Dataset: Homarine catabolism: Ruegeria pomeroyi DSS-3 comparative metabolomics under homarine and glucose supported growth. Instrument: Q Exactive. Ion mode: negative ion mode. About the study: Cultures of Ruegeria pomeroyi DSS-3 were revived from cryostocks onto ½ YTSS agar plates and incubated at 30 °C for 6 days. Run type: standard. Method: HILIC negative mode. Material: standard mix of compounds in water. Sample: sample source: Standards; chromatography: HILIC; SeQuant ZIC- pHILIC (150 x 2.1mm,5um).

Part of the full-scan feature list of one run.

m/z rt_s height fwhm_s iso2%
184.0621 272 7.0e4 8 -
119.0239 272 7.0e4 10 -
164.0456 272 6.1e4 10 -
210.0781 272 6.0e4 9 -
85.0395 272 5.9e4 19 -
173.0459 272 5.8e4 17 -
174.0664 272 5.3e4 7 -
204.0886 272 5.1e4 4 -
176.0820 272 5.1e4 7 -
203.0932 272 4.9e4 6 -
126.0297 272 4.6e4 20 -
188.0571 272 4.5e4 8 -
158.0715 272 4.5e4 14 -
130.0400 273 2.7e5 8 -
131.0353 273 2.6e5 6 -
118.0399 273 2.5e5 8 -
171.0668 273 2.3e5 8 -
159.0667 273 2.1e5 7 -
186.0778 273 1.9e5 7 -
96.0554 273 1.6e5 7 -
162.0776 273 1.3e5 4 -
123.0665 273 1.2e5 5 -
93.0081 273 1.2e5 7 -
188.0930 273 6.7e4 8 -
135.0302 273 6.4e4 22 -
61.0266 273 5.2e4 27 -
61.0174 274 1.1e5 7 -
292.1918 276 8.6e4 28 -
258.9210 276 4.5e4 14 -
142.0499 278 1.5e5 36 -
213.0736 280 1.7e5 8 -
174.9612 280 5.4e4 22 -
115.0389 281 4.0e4 38 -
226.8987 282 4.8e4 17 -
61.0263 282 4.7e4 13 -
116.0242 283 8.7e4 8 -
124.0505 284 4.3e5 4 -
134.0350 284 4.3e5 5 -
135.0666 284 4.1e5 5 -
122.0349 284 4.0e5 4 -
147.0667 284 3.9e5 4 -
150.0663 284 3.8e5 4 -
123.0553 284 3.8e5 5 -
118.0399 284 3.6e5 5 -
126.9039 284 3.5e5 4 -
95.0239 284 3.5e5 4 -
131.0352 284 3.1e5 6 -
157.0511 284 3.0e5 5 -
171.0668 284 3.0e5 5 -
159.0667 284 3.0e5 5 -
175.0617 284 2.8e5 4 -
138.0663 284 2.7e5 5 -
130.0499 284 2.7e5 4 -
134.0713 284 2.4e5 4 -
186.0778 284 2.3e5 9 -
108.0555 284 2.3e5 8 -
173.0825 284 2.2e5 10 -
202.0728 284 2.2e5 5 -
111.0552 284 2.1e5 10 -
162.0665 284 2.0e5 5 -
84.0191 284 1.9e5 6 -
108.0191 284 1.9e5 5 -
160.0620 284 1.8e5 6 -
200.0937 284 1.7e5 6 -
149.0459 284 1.6e5 11 -
146.0714 284 1.5e5 9 -
172.0621 284 1.4e5 7 -
144.0557 284 1.4e5 9 -
113.0345 284 1.3e5 6 -
216.0886 284 1.3e5 6 -
94.0396 284 1.3e5 7 -
127.0502 284 1.2e5 5 -
151.0616 284 1.2e5 6 -
161.0824 284 1.1e5 14 -
161.0460 284 1.1e5 8 -
104.0241 284 1.0e5 6 -
191.0931 284 1.0e5 4 -
190.0729 284 1.0e5 6 -
174.0777 284 1.0e5 6 -
137.0346 284 9.9e4 16 -
164.0820 284 9.7e4 8 -
115.0502 284 9.5e4 6 -
138.0298 284 9.4e4 9 -
152.0456 284 9.3e4 7 -
133.0397 284 9.1e4 10 -
94.0286 284 8.2e4 15 -
165.0773 284 8.1e4 14 -
119.0239 284 7.9e4 6 -
201.0773 284 7.4e4 7 -
173.0459 284 6.9e4 14 -
110.0239 284 6.4e4 7 -
158.0463 284 6.1e4 27 -
126.0298 284 5.9e4 6 -
183.0670 284 4.8e4 11 -
79.9561 284 4.4e4 20 -
185.0821 284 4.2e4 15 -
129.0546 285 4.3e4 18 -
326.0561 286 5.8e4 35 -
123.9106 286 3.7e4 36 -
80.9639 287 4.5e5 35 -
330.0502 287 3.8e4 21 -
120.0192 287 3.8e4 12 -
71.0126 287 3.8e4 11 -
165.0186 289 1.0e5 83 -
156.0558 289 4.8e4 16 -
302.0661 290 1.2e5 27 -
72.0079 290 5.2e4 35 -
477.1772 291 5.0e4 26 -
312.0950 292 2.0e5 23 -
288.0715 292 1.2e5 29 -
135.0432 292 1.9e5 28 -
61.0163 292 1.6e5 6 -
404.0334 292 1.5e5 33 -
61.0268 293 4.9e4 7 -
350.0719 294 5.4e4 27 -
534.1887 294 4.3e4 11 -
329.0851 297 1.9e5 27 -
533.1860 297 1.1e5 21 -
267.0930 297 5.8e4 22 -
208.9342 298 1.0e5 5 -
595.1415 298 9.7e4 34 -
95.0238 301 2.0e5 6 -
159.0667 301 1.9e5 9 -
96.0554 301 1.6e5 9 -
98.0347 301 7.4e4 16 -
204.0886 301 5.7e4 6 -
126.0298 301 4.6e4 8 -
133.0509 302 3.1e5 6 -
171.0669 302 2.0e5 9 -
122.0348 302 1.8e5 6 -
172.0620 302 9.7e4 10 -
187.0618 302 6.4e4 10 -
185.0824 302 6.0e4 6 -
108.0384 302 5.8e4 22 -
184.0621 302 5.7e4 7 -
174.0777 302 5.3e4 6 -
150.0299 302 4.2e4 17 -
183.0669 302 4.2e4 8 -
61.0164 303 2.5e5 5 -
146.0349 303 6.7e4 24 -
119.0239 303 6.5e4 17 -
216.0884 303 5.7e4 10 -
127.0502 303 5.7e4 53 -
160.0507 303 5.4e4 6 -
226.8948 303 5.0e4 20 -
297.1528 303 3.9e4 10 -
82.9597 303 3.8e4 10 -
132.0193 303 3.8e4 18 -
80.9156 303 6.2e4 72 -
158.0715 305 5.2e4 11 -
115.0057 305 5.2e4 32 -
61.0037 305 3.9e4 6 -
214.0812 306 1.2e5 6 -
214.0801 306 1.2e5 13 -
151.0614 306 5.5e4 6 -
157.0112 306 4.2e4 6 -
61.0006 307 2.1e5 39 -
411.0892 307 3.9e4 8 -
78.9177 308 5.2e4 25 -
99.9246 310 4.5e4 7 -
71.0126 310 4.2e4 8 -
66.0085 311 3.3e5 10 -
122.0348 311 2.7e5 4 -
95.0238 311 2.2e5 10 -
134.0713 311 1.7e5 10 -
175.0618 311 1.7e5 13 -
123.0665 311 1.4e5 9 -
76.9868 311 1.2e5 17 -
161.0459 311 9.9e4 17 -
190.0727 311 9.0e4 14 -
160.0619 311 7.9e4 18 -
84.0191 311 7.7e4 24 -
107.0369 311 6.4e4 27 -
109.0507 311 6.1e4 14 -
164.0820 311 5.6e4 15 -
123.9009 311 4.4e4 33 -
61.0141 313 6.5e4 13 -
61.0268 313 3.9e4 17 -
89.0231 315 1.3e5 50 -
133.0397 315 6.6e4 19 -
185.0822 315 5.0e4 7 -
105.0446 316 2.9e5 10 -
123.0552 316 2.8e5 14 -
118.0399 316 2.3e5 8 -
131.0353 316 2.1e5 7 -
157.0510 316 1.9e5 10 -
61.0165 316 1.9e5 10 -
93.0082 316 1.1e5 10 -
173.0824 316 1.1e5 8 -
121.0396 316 1.0e5 9 -
165.0773 316 8.0e4 28 -
94.0286 316 6.3e4 13 -
80.0105 316 5.8e4 70 -
138.0298 316 5.0e4 16 -
213.0891 316 4.8e4 8 -
110.0348 317 2.8e5 7 -
148.0506 317 2.7e5 10 -
65.9973 317 2.6e5 24 -
159.0667 317 2.1e5 10 -
108.0191 317 1.5e5 9 -
135.0665 317 1.5e5 12 -
69.0081 317 1.3e5 11 -
110.0429 317 6.1e4 29 -
84.0272 318 5.8e4 47 -
272.8833 319 9.3e4 27 -
78.9177 319 4.5e4 9 -
313.9310 320 1.1e5 14 -
258.9211 320 5.4e4 24 -
544.0460 320 4.5e4 11 -
171.1018 320 4.2e4 8 -
174.9613 322 4.1e4 15 -
156.9432 323 6.2e4 54 -
233.9239 323 4.4e4 38 -
339.1997 324 3.8e4 9 -
210.0589 325 1.3e5 26 -
76.9868 325 4.8e4 8 -
120.0192 325 4.6e4 21 -
92.0322 325 4.1e4 30 -
61.0126 325 3.8e4 15 -
112.0141 325 3.8e4 13 -
105.0446 326 3.8e5 11 -
133.0509 326 3.4e5 11 -
171.0667 326 2.5e5 5 -
61.0164 326 2.5e5 5 -
147.0666 326 2.3e5 10 -
107.0239 326 2.0e5 11 -
122.0349 326 1.7e5 6 -
177.0773 326 1.3e5 7 -
144.0557 326 1.3e5 4 -
200.0937 326 1.0e5 4 -
123.0665 326 8.4e4 23 -
191.0932 326 6.9e4 24 -
133.0397 326 6.6e4 21 -
164.0456 326 5.8e4 7 -
158.0463 326 5.6e4 34 -
336.8986 326 5.4e4 26 -
226.8903 326 4.7e4 28 -
93.0194 326 3.7e4 7 -
215.0094 327 4.1e4 7 -
232.9243 328 2.8e5 94 -
115.0056 328 4.9e4 21 -
214.0801 329 1.7e5 110 -
93.0333 329 1.4e5 41 -
155.9460 329 8.8e4 34 -
109.0507 329 8.2e4 8 -
544.0464 329 5.5e4 22 -
157.0112 329 4.9e4 8 -
286.9119 329 4.8e4 28 -
82.9597 330 5.6e4 8 -
114.9350 330 4.3e4 9 -
61.0169 331 2.2e5 12 -
61.0263 331 5.6e4 12 -
134.9721 331 4.8e4 46 -
115.0025 331 4.1e4 40 -
138.0663 332 2.0e5 4 -
135.0665 332 1.9e5 4 -
161.0459 332 7.7e4 19 -
160.0507 332 7.4e4 19 -
210.0781 332 7.3e4 9 -
108.0384 332 5.9e4 10 -
204.0886 332 5.8e4 10 -
164.0345 332 4.0e4 22 -
126.9039 333 4.8e4 35 -
311.9017 333 4.5e4 16 -
135.9699 333 4.2e4 26 -
170.9960 334 7.3e4 37 -
206.1624 335 4.6e4 12 -
173.9567 336 2.1e5 101 -
61.0166 336 2.1e5 6 -
350.0270 336 7.0e4 42 -
238.1276 336 6.4e4 92 -
123.0189 336 4.1e4 16 -
76.9868 338 8.4e4 11 -
113.0345 338 7.1e4 21 -
110.0348 339 3.0e5 10 -
93.0333 339 1.4e5 76 -
140.0455 339 4.1e4 8 -
158.0714 339 4.1e4 10 -
134.0461 340 1.6e5 16 -
137.0458 340 3.8e4 7 -
123.9643 341 4.5e4 43 -
216.0886 341 4.4e4 14 -
135.0553 342 9.4e4 13 -
104.0242 342 7.1e4 8 -
187.0618 342 6.8e4 7 -
152.0456 342 6.8e4 18 -
138.0298 342 5.6e4 10 -
277.1445 342 5.2e4 9 -
336.8984 342 4.1e4 20 -
114.9351 342 3.9e4 11 -
176.0820 342 3.8e4 6 -
466.0686 343 1.9e5 29 -
502.0104 343 1.2e5 53 -
79.0289 343 4.1e4 6 -
66.0085 344 2.0e5 10 -
115.0057 344 5.2e4 18 -
126.0297 344 4.4e4 16 -
290.0006 346 1.8e5 25 -
61.0359 346 1.0e5 19 -
76.0109 346 5.9e4 11 -
156.9956 346 5.6e4 12 -
112.0140 346 4.7e4 15 -
115.0389 346 4.0e4 14 -
474.2863 347 5.7e4 10 -
585.2142 347 4.5e4 25 -
78.9176 348 5.4e4 13 -
214.0810 349 9.8e4 5 -
72.0079 349 5.8e4 93 -
258.9212 349 4.6e4 16 -
307.0612 350 4.1e4 7 -
621.1560 351 4.7e4 20 -
171.1018 352 4.2e4 11 -
123.9189 352 4.2e4 43 -
61.0173 353 2.0e5 5 -
360.1049 353 1.4e5 14 -
572.1144 353 9.5e4 32 -
76.9868 353 6.3e4 6 -
87.0075 353 5.5e4 80 -
164.0456 354 6.2e4 8 -
107.0432 355 4.2e5 10 -
163.0616 355 2.9e5 8 -
131.0353 355 2.7e5 10 -
61.0167 355 2.7e5 21 -
159.0667 355 2.6e5 10 -
150.0664 355 2.3e5 10 -
157.0510 355 2.2e5 10 -
111.0552 355 2.1e5 25 -
95.0238 355 1.9e5 7 -
177.0773 355 1.7e5 15 -
96.0554 355 1.7e5 6 -
108.0555 355 1.2e5 16 -
69.0081 355 1.0e5 5 -
146.0350 355 8.7e4 17 -
200.0936 355 8.3e4 15 -
165.0772 355 7.1e4 24 -
133.0590 355 6.9e4 8 -
225.0889 355 6.6e4 18 -
94.0286 355 6.0e4 36 -
164.0821 355 5.7e4 27 -
191.0931 355 5.6e4 10 -
210.0780 355 5.3e4 13 -
92.0323 355 5.0e4 10 -
61.0034 357 7.2e4 17 -
122.0712 357 3.9e4 8 -
118.0399 358 2.6e5 7 -
172.0621 358 1.2e5 10 -
161.0459 358 1.1e5 11 -
160.0619 358 7.3e4 12 -
135.0554 358 7.0e4 9 -
173.0459 358 6.7e4 41 -
108.0385 358 6.4e4 8 -
185.0823 358 5.6e4 16 -
127.0502 358 4.9e4 8 -
80.9156 359 5.1e4 10 -
474.2859 359 3.8e4 5 -
186.0778 360 2.4e5 10 -
115.0753 360 1.7e5 158 -
146.0714 360 1.6e5 6 -
162.0776 360 1.4e5 12 -
121.0396 360 1.2e5 10 -
116.0243 360 1.1e5 11 -
123.0665 360 9.7e4 13 -
119.0603 360 9.2e4 24 -
89.0133 360 8.9e4 53 -
174.0777 360 8.7e4 24 -
109.0508 360 8.1e4 8 -
184.0621 360 8.0e4 9 -
110.0235 360 6.8e4 45 -
119.0239 360 6.5e4 11 -
104.0241 360 6.4e4 9 -
138.0297 360 4.6e4 13 -
94.0398 360 4.0e4 8 -
123.9009 361 5.6e4 50 -
157.0114 361 5.0e4 14 -
298.9565 362 2.2e5 41 -
107.0370 362 6.4e4 26 -
61.0166 363 4.5e5 4 -
61.1155 363 1.7e5 15 -
454.0438 363 7.0e4 27 -
211.9118 363 4.7e4 9 -
136.0393 364 3.7e5 24 -
418.1024 364 3.0e5 29 -
226.8820 364 6.0e4 52 -
79.9561 365 3.5e5 30 -
122.9746 365 1.4e5 66 -
370.0644 365 2.8e5 26 -
92.0493 365 1.3e5 48 -
66.0085 367 2.2e5 10 -
161.0824 367 7.3e4 15 -
104.0242 367 6.8e4 7 -
272.9721 367 6.0e4 21 -
336.0793 367 4.2e4 20 -
84.0442 367 3.7e4 12 -
68.0130 368 3.3e5 10 -
67.0289 368 1.2e5 27 -
149.0459 368 1.2e5 37 -
113.0345 368 5.3e4 46 -
84.0272 368 5.3e4 19 -
114.9344 368 4.9e4 9 -
61.0006 369 2.6e5 52 -
